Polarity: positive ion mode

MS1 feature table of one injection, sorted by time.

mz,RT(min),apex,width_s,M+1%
182.983,9.50,2.7e1,6,-
159.972,9.50,1.3e1,5,-
110.018,9.52,2.9e1,5,-
102.090,9.53,1.4e1,6,-
467.290,9.55,9.6e0,8,-
186.962,9.56,4.0e1,10,-
241.889,9.57,2.1e1,8,-
303.887,9.57,1.0e1,3,-
258.896,9.58,1.0e1,2,-
140.999,9.58,9.1e0,5,-
184.990,9.59,2.1e1,12,-
158.011,9.59,1.9e1,4,-
130.968,9.60,4.7e1,11,-
113.016,9.60,1.5e1,5,-
111.979,9.61,1.3e1,3,-
114.973,9.61,1.1e1,3,-
142.989,9.61,9.9e0,4,-
337.283,9.61,9.1e0,5,-
112.959,9.62,1.6e1,7,-
142.965,9.63,1.2e1,10,-
165.993,9.63,7.1e0,3,-
182.988,9.66,2.6e1,7,-
111.522,9.66,2.1e1,20,-
100.012,9.67,1.0e1,2,-
130.011,9.68,1.2e1,4,-
243.881,9.68,9.1e0,6,-
115.965,9.70,2.6e1,17,-
114.969,9.70,1.1e1,6,-
113.019,9.70,9.8e0,7,-
100.509,9.72,3.1e1,11,-
112.972,9.72,1.5e1,4,-
155.004,9.72,2.7e1,5,-
241.889,9.72,2.4e1,9,-
102.031,9.72,1.0e1,6,-
140.994,9.73,1.0e1,5,-
110.022,9.75,3.4e1,5,-
201.014,9.76,2.0e1,9,-
117.964,9.77,1.1e1,14,-
112.097,9.78,6.0e0,4,-
143.964,9.79,2.5e1,7,-
126.965,9.79,9.1e0,2,-
102.092,9.80,1.4e1,7,-
417.244,9.80,8.1e0,4,-
124.962,9.80,6.1e0,3,-
101.014,9.81,5.3e0,7,-
101.073,9.82,8.1e0,4,-
130.968,9.83,3.6e1,5,-
155.004,9.85,3.0e1,7,-
159.972,9.85,1.3e1,10,-
172.010,9.85,7.1e0,4,-
337.276,9.85,6.1e0,4,-
102.033,9.85,6.1e0,5,-
186.961,9.86,3.8e1,4,-
303.891,9.88,8.1e0,4,-
110.020,9.89,3.8e1,52,-
139.994,9.89,2.6e1,3,-
114.971,9.89,9.1e0,5,-
100.013,9.91,1.1e1,10,-
112.518,9.92,1.3e1,16,-
102.092,9.94,1.3e1,7,-
199.981,9.94,9.1e0,3,-
213.899,9.94,6.1e0,4,-
128.953,9.95,4.0e1,12,-
201.010,9.96,2.5e1,11,-
184.987,9.96,1.4e1,5,-
143.961,9.99,1.8e1,7,-
113.021,9.99,9.5e0,9,-
186.962,10.00,3.7e1,6,-
115.968,10.00,1.7e1,3,-
142.962,10.01,1.0e1,5,-
138.974,10.02,6.1e0,4,-
130.969,10.03,3.9e1,9,-
158.003,10.03,2.2e1,5,-
185.989,10.03,9.1e0,3,-
154.998,10.05,2.5e1,3,-
139.994,10.05,2.1e1,6,-
139.990,10.05,2.3e1,8,-
101.070,10.06,8.1e0,9,-
111.984,10.07,1.4e1,9,-
112.961,10.07,1.3e1,6,-
158.010,10.07,1.2e1,3,-
243.888,10.07,9.1e0,3,-
113.018,10.09,1.1e1,7,-
140.953,10.09,8.1e0,7,-
184.987,10.10,1.9e1,2,-
117.958,10.11,1.2e1,5,-
115.968,10.11,2.8e1,4,-
182.986,10.12,3.0e1,7,-
102.093,10.12,1.3e1,7,-
158.007,10.13,1.4e1,8,-
100.013,10.13,1.1e1,9,-
337.246,10.13,9.8e0,3,-
128.956,10.16,3.8e1,11,-
186.965,10.16,3.6e1,5,-
241.889,10.16,2.2e1,6,-
101.510,10.17,1.0e1,7,-
171.994,10.17,9.1e0,14,-
779.287,10.17,9.1e0,6,-
114.970,10.17,9.1e0,6,-
155.003,10.18,2.7e1,7,-
